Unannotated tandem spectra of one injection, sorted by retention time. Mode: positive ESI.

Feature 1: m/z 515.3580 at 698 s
[90.976, 9]  [106.954, 5]  [107.967, 10]  [158.965, 14]  [175.037, 4]  [226.954, 9]  [243.944, 5]  [469.318, 5]
[513.408, 4]  [515.359, 100]

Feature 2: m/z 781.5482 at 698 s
[87.045, 100]  [117.094, 21]  [158.965, 27]  [200.124, 55]  [203.130, 35]  [226.954, 62]  [261.176, 29]  [475.297, 24]
[533.328, 25]  [758.835, 20]  [764.539, 23]  [767.518, 20]  [767.874, 20]  [779.523, 48]

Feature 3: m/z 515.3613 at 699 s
[90.977, 9]  [107.967, 10]  [158.967, 14]  [175.037, 6]  [176.068, 9]  [226.955, 14]  [243.943, 10]  [469.330, 7]
[513.376, 5]  [513.420, 4]  [515.358, 100]

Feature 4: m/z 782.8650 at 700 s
[87.046, 28]  [99.082, 5]  [117.091, 11]  [145.089, 5]  [200.125, 10]  [203.128, 16]  [226.953, 14]  [229.145, 6]
[261.170, 8]  [533.328, 5]  [764.177, 5]  [764.531, 5]  [779.509, 10]  [782.862, 100]

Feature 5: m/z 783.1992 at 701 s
[87.045, 18]  [158.966, 6]  [200.122, 12]  [203.129, 17]  [226.956, 16]  [229.146, 7]  [258.165, 5]  [261.172, 7]
[341.197, 5]  [417.248, 5]  [707.448, 5]  [758.824, 6]  [763.835, 6]  [783.198, 100]

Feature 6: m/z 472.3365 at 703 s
[90.977, 20]  [135.002, 24]  [469.323, 21]  [472.343, 100]

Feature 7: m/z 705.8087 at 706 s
[87.045, 14]  [90.978, 8]  [158.965, 21]  [203.132, 5]  [226.953, 100]  [362.927, 11]  [430.914, 8]  [533.326, 5]
[669.423, 5]  [686.122, 7]  [686.811, 7]  [687.143, 6]  [687.482, 7]  [705.807, 86]

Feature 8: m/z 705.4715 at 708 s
[87.044, 14]  [90.978, 10]  [158.966, 17]  [203.132, 15]  [226.953, 67]  [227.958, 4]  [294.942, 5]  [362.930, 9]
[417.248, 4]  [686.801, 9]  [687.141, 6]  [690.136, 7]  [690.473, 5]  [705.472, 100]

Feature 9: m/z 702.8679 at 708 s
[87.044, 14]  [158.966, 15]  [203.129, 5]  [226.954, 100]  [227.960, 5]  [294.941, 7]  [319.213, 5]  [362.927, 13]
[430.918, 5]  [591.386, 4]  [690.137, 4]  [690.471, 5]  [699.458, 13]  [699.967, 9]

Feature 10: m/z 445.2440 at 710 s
[90.977, 18]  [107.967, 9]  [158.966, 13]  [175.035, 7]  [226.951, 7]  [399.238, 23]  [400.237, 5]  [443.343, 13]
[445.245, 100]

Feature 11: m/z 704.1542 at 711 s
[87.044, 17]  [90.976, 7]  [117.090, 7]  [157.123, 5]  [158.966, 18]  [200.125, 5]  [203.128, 10]  [226.953, 100]
[294.941, 8]  [362.929, 13]  [475.288, 9]  [533.336, 5]  [690.121, 5]  [690.472, 7]

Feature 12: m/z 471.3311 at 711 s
[135.004, 5]  [468.546, 8]  [471.331, 100]

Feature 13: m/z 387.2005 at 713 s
[341.193, 22]  [385.263, 19]  [387.201, 100]

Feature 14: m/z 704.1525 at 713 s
[87.045, 28]  [90.976, 6]  [117.090, 4]  [158.965, 19]  [200.123, 6]  [203.129, 7]  [226.953, 100]  [229.144, 6]
[294.940, 7]  [362.931, 9]  [417.250, 5]  [430.919, 7]  [591.372, 4]  [690.803, 7]

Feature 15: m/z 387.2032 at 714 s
[80.949, 5]  [184.890, 18]  [283.159, 8]  [341.196, 23]  [342.210, 6]  [385.262, 31]  [387.202, 100]

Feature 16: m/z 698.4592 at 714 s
[87.044, 16]  [90.977, 10]  [117.090, 5]  [158.966, 27]  [226.954, 100]  [294.941, 9]  [362.926, 13]  [417.249, 7]
[695.237, 6]  [695.474, 12]  [695.807, 9]  [696.143, 7]  [696.464, 6]  [698.458, 86]

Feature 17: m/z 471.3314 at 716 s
[135.001, 9]  [184.889, 5]  [427.273, 6]  [468.544, 6]  [469.317, 5]  [471.331, 100]

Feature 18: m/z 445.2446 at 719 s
[90.976, 12]  [107.964, 5]  [158.965, 8]  [199.076, 5]  [341.197, 5]  [399.237, 21]  [400.241, 10]  [443.299, 9]
[443.339, 16]  [445.245, 100]

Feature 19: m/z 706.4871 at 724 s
[87.046, 8]  [90.978, 8]  [158.965, 20]  [200.954, 5]  [226.953, 53]  [362.926, 6]  [380.256, 5]  [409.267, 8]
[447.299, 7]  [467.313, 6]  [505.334, 6]  [704.478, 10]  [704.973, 9]  [706.486, 100]

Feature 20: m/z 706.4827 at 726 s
[87.044, 11]  [90.978, 5]  [158.965, 18]  [226.952, 43]  [409.266, 10]  [438.297, 5]  [467.802, 5]  [505.333, 8]
[525.346, 5]  [563.376, 5]  [690.459, 6]  [704.472, 10]  [704.974, 10]  [706.486, 100]

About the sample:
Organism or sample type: Mus musculus
Acquired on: maXis
Study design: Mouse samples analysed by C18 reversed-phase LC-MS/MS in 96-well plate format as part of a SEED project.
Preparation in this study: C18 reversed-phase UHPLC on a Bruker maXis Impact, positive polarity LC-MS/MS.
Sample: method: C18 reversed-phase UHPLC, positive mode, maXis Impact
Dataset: SEED - select analysis files
